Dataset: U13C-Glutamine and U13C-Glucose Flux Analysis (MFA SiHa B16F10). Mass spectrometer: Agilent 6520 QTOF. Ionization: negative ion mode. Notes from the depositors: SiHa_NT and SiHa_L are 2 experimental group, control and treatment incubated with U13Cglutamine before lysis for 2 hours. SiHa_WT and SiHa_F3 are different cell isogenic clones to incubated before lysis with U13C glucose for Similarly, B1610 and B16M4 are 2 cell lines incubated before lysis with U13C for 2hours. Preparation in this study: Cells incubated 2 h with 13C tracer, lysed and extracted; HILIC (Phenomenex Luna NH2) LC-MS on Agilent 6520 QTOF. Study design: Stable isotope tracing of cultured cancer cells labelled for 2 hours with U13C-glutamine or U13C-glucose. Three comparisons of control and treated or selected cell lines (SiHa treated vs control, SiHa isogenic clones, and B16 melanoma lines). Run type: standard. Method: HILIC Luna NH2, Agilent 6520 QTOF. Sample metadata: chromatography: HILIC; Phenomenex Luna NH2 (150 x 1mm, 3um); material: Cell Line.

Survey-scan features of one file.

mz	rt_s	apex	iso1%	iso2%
432.264	1633	2.4e3	-	-
291.064	1633	2.3e3	-	-
325.034	1633	2.2e3	-	-
699.388	1633	2.0e3	57	-
192.070	1633	1.9e3	-	-
275.109	1633	1.7e3	-	-
433.294	1634	5.5e3	-	-
449.289	1634	3.9e3	-	-
459.307	1634	2.6e3	-	-
315.254	1634	2.0e3	-	-
330.992	1634	1.8e3	-	-
581.364	1634	1.7e3	-	-
194.910	1635	6.2e3	-	-
390.254	1635	1.9e3	-	-
199.171	1635	1.8e3	-	-
271.102	1636	4.7e4	18	6
59.016	1636	2.7e4	3	-
93.036	1636	2.2e4	-	-
208.071	1636	1.9e3	-	-
211.081	1637	4.4e4	18	6
289.058	1637	1.7e4	-	-
349.026	1637	1.8e3	-	-
325.030	1638	2.4e3	-	-
94.039	1639	2.2e3	-	-
434.291	1639	1.7e3	-	-
461.290	1640	2.4e3	-	-
272.884	1640	1.7e3	-	-
227.202	1641	7.6e3	15	-
265.149	1644	9.7e4	14	6
439.113	1644	7.1e3	-	-
517.091	1644	3.1e3	35	-
279.163	1645	1.9e3	-	-
609.353	1645	1.7e3	-	-
241.217	1647	3.7e3	-	-
440.114	1647	2.1e3	-	-
345.116	1648	8.0e3	26	-
285.099	1649	3.0e4	22	11
255.233	1649	3.7e3	20	-
176.046	1655	3.4e3	-	-
390.249	1655	1.9e3	-	-
283.264	1656	3.9e3	19	-
519.109	1657	4.5e3	37	-
283.265	1660	3.8e3	-	-
521.108	1661	2.2e3	-	-
359.118	1664	6.1e3	-	-
285.047	1665	1.7e3	-	-
468.160	1667	2.5e3	-	-
543.100	1668	8.6e3	53	29
360.119	1668	2.4e3	-	-
405.156	1669	1.8e5	32	12
465.171	1669	3.7e4	34	14
427.139	1669	2.2e3	-	-
441.132	1670	4.0e4	34	46
311.115	1670	2.0e3	35	-
196.905	1670	1.9e3	-	-
214.914	1672	1.8e3	-	-
194.906	1674	4.8e3	-	-
364.889	1674	1.8e3	-	-
194.911	1678	4.5e3	-	-
195.033	1681	1.7e3	-	-
395.868	1682	2.3e3	-	-
177.041	1690	1.7e3	-	-
515.150	1691	2.4e3	-	-
479.175	1692	9.1e3	43	22
367.242	1692	1.8e3	-	-
194.906	1698	3.3e3	-	-
194.936	1698	2.3e3	-	-
263.005	1701	1.0e4	16	-
517.091	1703	1.8e3	-	-
436.970	1704	2.3e3	-	-
535.808	1705	1.9e3	-	-
390.308	1708	1.9e3	-	-
211.078	1709	2.1e3	-	-
288.909	1711	2.6e3	-	-
289.059	1711	2.0e3	-	-
473.845	1713	2.6e3	-	-
333.268	1713	2.4e3	-	-
534.808	1716	4.1e3	-	-
414.873	1716	3.2e3	-	-
553.194	1716	1.9e3	-	-
396.865	1717	1.1e4	33	-
285.098	1717	3.0e3	-	-
391.289	1719	2.9e4	27	-
409.244	1719	4.6e3	-	-
247.045	1720	2.0e3	-	-
331.267	1721	3.0e4	27	-
476.840	1722	3.0e3	-	-
367.244	1722	2.8e3	-	-
338.896	1722	2.6e3	-	-
398.863	1724	3.0e3	-	-
600.234	1725	1.1e4	49	15
638.208	1725	2.2e3	45	-
635.208	1726	8.1e3	53	56
393.289	1726	2.4e3	17	-
274.883	1726	2.0e3	-	-
465.144	1727	1.7e3	-	-
599.232	1728	2.2e4	-	-
456.831	1728	3.4e3	-	-
474.842	1730	9.1e3	-	-
395.868	1730	3.0e3	-	-
659.198	1730	2.9e3	61	-
267.147	1731	2.6e3	-	-
285.099	1738	2.6e3	-	-
235.181	1751	1.8e3	-	-
475.842	1755	3.9e3	-	-
285.098	1757	2.9e3	-	-
275.106	1760	2.1e3	-	-
247.045	1771	2.0e3	-	-
177.042	1772	1.7e3	-	-
329.288	1774	8.2e3	28	-
389.309	1777	2.0e4	-	-
535.810	1781	1.7e3	-	-
390.311	1783	6.0e3	-	-
208.071	1790	2.3e3	-	-
289.059	1796	2.2e3	-	-
247.047	1798	2.0e3	-	-
177.041	1800	1.8e3	-	-
338.896	1801	2.2e3	-	-
439.113	1801	2.1e3	-	-
793.309	1804	3.3e3	-	-
794.310	1809	2.1e3	-	-
417.073	1816	7.8e3	22	-
435.084	1816	3.1e3	-	-
326.031	1816	2.2e3	-	-
253.019	1816	2.0e3	-	-
210.931	1818	2.9e3	10	-
211.078	1818	2.1e3	-	-
194.933	1825	1.9e3	-	-
436.970	1825	1.7e3	-	-
406.159	1832	1.9e3	-	-
233.924	1840	2.2e3	-	-
271.100	1843	3.4e3	-	-
234.922	1843	1.8e3	-	-
235.181	1852	1.9e3	-	-
253.019	1876	1.7e3	-	-
233.048	1887	1.7e3	-	-
193.055	1893	2.1e3	-	-
177.040	1908	1.8e3	-	-
193.054	1930	1.9e3	-	-
247.044	1941	2.5e3	-	-
289.064	1942	1.8e3	-	-
193.053	1944	2.1e3	-	-
266.151	1947	1.7e3	-	-
289.059	1948	1.9e3	-	-
177.042	1956	1.8e3	-	-
247.045	1962	2.8e3	-	-
193.055	1962	1.9e3	-	-
275.106	1963	2.4e3	-	-
249.032	1963	1.8e3	-	-
980.017	1973	4.7e5	21	4
955.972	1973	1.5e5	19	32
966.001	1973	1.4e5	34	6
119.036	1973	1.3e5	7	-
1040.039	1973	8.8e4	27	-
805.985	1973	7.8e4	16	-
982.994	1973	2.8e4	21	-
1176.236	1973	2.7e4	-	-
996.011	1973	1.9e4	23	-
999.921	1973	1.8e4	22	99
705.991	1973	1.3e4	-	-
255.233	1973	9.0e3	17	-
261.060	1973	6.7e3	-	-
691.976	1973	5.9e3	-	-
283.265	1973	5.4e3	-	-
880.021	1973	4.5e3	-	-
1033.987	1973	4.0e3	-	-
1030.012	1973	3.5e3	-	-
194.935	1982	1.9e3	-	-
417.072	1983	8.5e3	27	-
435.084	1983	3.0e3	-	-
326.033	1983	2.0e3	-	-
289.057	1994	2.1e3	-	-
289.060	1997	1.8e3	-	-
247.043	2015	3.1e3	-	-
247.045	2017	2.7e3	-	-
233.046	2018	1.8e3	-	-
194.936	2019	1.7e3	-	-
705.987	2024	1.7e3	-	-
177.041	2025	1.8e3	-	-
233.924	2026	1.7e3	-	-
119.036	2028	3.1e4	-	-
955.971	2028	2.4e4	18	31
966.000	2028	1.8e4	45	-
1040.039	2028	9.6e3	28	-
1001.918	2028	4.2e3	23	-
982.996	2028	4.1e3	22	-
999.921	2028	3.4e3	28	-
1176.238	2029	3.4e3	-	-
211.077	2030	2.0e3	-	-
289.058	2030	1.7e3	-	-
249.033	2031	1.8e3	-	-
966.002	2034	1.2e4	-	-
1176.233	2034	2.6e3	-	-
310.900	2038	1.7e3	-	-
249.029	2059	1.8e3	-	-
177.042	2061	1.8e3	-	-
289.062	2063	1.7e3	-	-
249.032	2086	1.9e3	-	-
